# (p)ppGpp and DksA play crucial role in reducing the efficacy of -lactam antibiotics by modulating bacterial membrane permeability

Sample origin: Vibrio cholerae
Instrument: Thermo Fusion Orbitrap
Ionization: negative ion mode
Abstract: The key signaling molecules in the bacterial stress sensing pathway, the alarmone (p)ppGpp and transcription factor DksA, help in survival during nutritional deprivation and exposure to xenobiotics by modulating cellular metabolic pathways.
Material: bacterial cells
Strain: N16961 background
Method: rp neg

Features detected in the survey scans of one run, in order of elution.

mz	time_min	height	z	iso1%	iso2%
105.9357	0.05	2.1e4	-	-	-
168.8870	0.11	1.8e4	-	-	-
462.8052	0.17	1.1e4	-	-	-
113.0606	0.17	5.0e3	-	-	-
185.9474	0.17	3.8e3	-	-	-
372.8965	0.17	3.3e3	-	-	-
257.9191	0.20	1.2e4	-	-	-
456.8614	0.20	4.9e3	-	-	-
135.9127	0.20	3.8e3	-	-	-
171.1026	0.20	3.8e3	-	-	-
170.8840	0.23	5.7e3	-	-	-
595.6639	0.23	5.3e3	-	-	-
608.8092	0.23	4.0e3	-	-	-
354.8915	0.23	3.9e3	-	-	-
175.9416	0.23	3.0e3	-	-	-
100.0038	0.26	4.4e3	-	-	-
158.8466	0.26	3.8e3	-	-	-
617.2233	0.26	3.5e3	-	-	-
377.0055	0.29	3.4e3	-	-	-
228.9603	0.32	2.1e4	-	-	-
182.9000	0.32	7.8e3	-	-	-
138.8600	0.32	7.6e3	-	-	-
163.9135	0.32	7.1e3	-	-	-
161.8850	0.32	6.5e3	-	-	-
124.0402	0.32	4.6e3	-	-	-
250.8877	0.32	3.9e3	-	-	-
401.8525	0.32	3.3e3	-	-	-
173.1182	0.32	3.0e3	-	-	-
158.0458	0.32	2.3e3	-	-	-
91.0141	0.35	1.4e4	-	-	-
90.9954	0.35	8.1e3	-	-	-
542.8222	0.35	5.4e3	-	-	-
328.8309	0.35	5.2e3	-	-	-
103.0035	0.35	5.1e3	-	-	-
230.7664	0.35	5.0e3	-	-	-
176.9980	0.35	4.6e3	-	-	-
491.8244	0.35	4.3e3	-	-	-
196.9437	0.35	3.6e3	-	-	-
91.0135	0.38	1.2e4	-	-	-
149.9367	0.38	4.6e3	-	-	-
